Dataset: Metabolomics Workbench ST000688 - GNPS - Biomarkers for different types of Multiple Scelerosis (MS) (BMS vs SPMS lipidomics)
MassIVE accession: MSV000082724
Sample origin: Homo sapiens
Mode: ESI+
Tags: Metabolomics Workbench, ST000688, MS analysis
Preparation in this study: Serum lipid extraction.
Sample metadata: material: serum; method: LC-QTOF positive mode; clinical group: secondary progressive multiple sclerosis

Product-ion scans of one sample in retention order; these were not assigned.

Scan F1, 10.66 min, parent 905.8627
575.5023   0.047; 576.5071   0.087; 579.5259   0.031; 601.5185   0.094; 602.5230   0.205; 603.5286   0.571; 604.5356   0.766; 605.5426   1.000; 606.5468   0.878; 607.5585   0.363; 608.5618   0.330; 631.5621   0.063; 632.5654   0.085; 888.8029   0.155

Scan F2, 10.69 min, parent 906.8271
575.5011   0.009; 576.5069   0.032; 577.5101   0.030; 578.5206   0.008; 579.5243   0.011; 581.5319   0.010; 602.5226   0.015; 603.5249   0.045; 604.5330   0.090; 605.5396   0.123; 606.5446   0.145; 607.5517   0.130; 608.5599   0.053; 609.5662   0.054; 631.5598   0.012; 632.5683   0.019; 633.5723   0.034; 889.8024   0.032; 903.8396   0.009; 906.8298   1.000

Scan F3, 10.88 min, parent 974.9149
88.1134   0.128; 602.5238   0.019; 603.5359   0.090; 605.5447   0.025; 620.5815   0.025; 674.6028   0.023; 872.7731   0.104; 873.7825   0.599; 925.8083   0.100; 974.9086   1.000

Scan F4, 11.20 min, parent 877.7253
576.5076   0.018; 577.5187   0.188; 578.5220   0.338; 579.5297   0.014; 580.5346   0.017; 597.4881   0.011; 603.5336   0.108; 604.5367   0.218; 621.4813   0.010; 860.7734   0.013; 877.7271   1.000

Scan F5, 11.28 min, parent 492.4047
60.0822   0.068; 102.1273   0.910; 121.0273   0.095; 149.0228   1.000; 167.0331   0.076; 251.0491   0.070; 307.1115   0.052; 363.1720   0.154; 451.0548   0.125; 475.2986   0.096; 492.4092   0.637

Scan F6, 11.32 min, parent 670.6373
369.3516   1.000; 670.6381   0.268

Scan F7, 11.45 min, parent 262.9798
82.9992   0.069; 95.0845   0.028; 101.0077   0.153; 101.9497   0.145; 104.9917   0.550; 105.0277   0.030; 132.1383   0.405; 142.9760   0.065; 143.0192   0.035; 143.0522   0.181; 161.0633   0.104; 162.0068   0.095; 179.0483   0.039; 180.9772   0.101; 203.0371   0.094; 203.0741   0.097; 203.1104   0.119; 206.0856   0.046; 219.0926   0.081; 235.0844   0.033; 245.2256   0.046; 262.9808   1.000

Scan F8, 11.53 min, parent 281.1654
121.0276   0.044; 122.0309   0.038; 123.0346   0.039; 149.0227   0.513; 150.0264   0.720; 151.0275   1.000; 206.0884   0.047; 207.0912   0.124; 281.1657   0.076

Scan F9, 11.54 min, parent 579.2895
301.1411   1.000; 579.2967   0.109

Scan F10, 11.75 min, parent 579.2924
301.1416   1.000; 579.2906   0.105

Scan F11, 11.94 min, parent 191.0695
59.0515   0.044; 108.9045   0.199; 121.0278   0.134; 132.0802   0.074; 134.0953   0.100; 145.1006   0.035; 148.1113   0.498; 149.0229   1.000; 149.9297   0.106; 161.1062   0.036; 174.1273   0.090

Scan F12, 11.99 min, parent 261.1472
98.9755   1.000; 99.9787   0.267; 140.0012   0.356; 140.9607   0.040; 140.9825   0.047; 141.0042   0.236; 158.9954   0.119; 159.0318   0.201; 159.9089   0.033; 159.9678   0.040; 159.9997   0.083; 160.0358   0.175; 177.0419   0.056; 178.9581   0.081; 200.0582   0.070; 200.9267   0.108; 201.0066   0.052; 201.0251   0.100; 201.0616   0.193; 203.0633   0.045; 220.0933   0.039; 242.9723   0.339

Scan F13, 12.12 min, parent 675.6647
71.0858   0.008; 184.0718   0.018; 285.1666   0.009; 397.2934   0.018; 415.3097   0.009; 615.8339   0.005; 616.1729   0.005; 640.6331   0.021; 675.6644   1.000

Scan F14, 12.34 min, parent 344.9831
104.9924   0.233; 155.0312   0.134; 173.0414   0.058; 180.9791   0.039; 229.1048   0.082; 262.9813   1.000; 285.1676   0.849; 303.1782   0.144; 328.0810   0.296; 328.2057   0.069; 344.9846   0.627
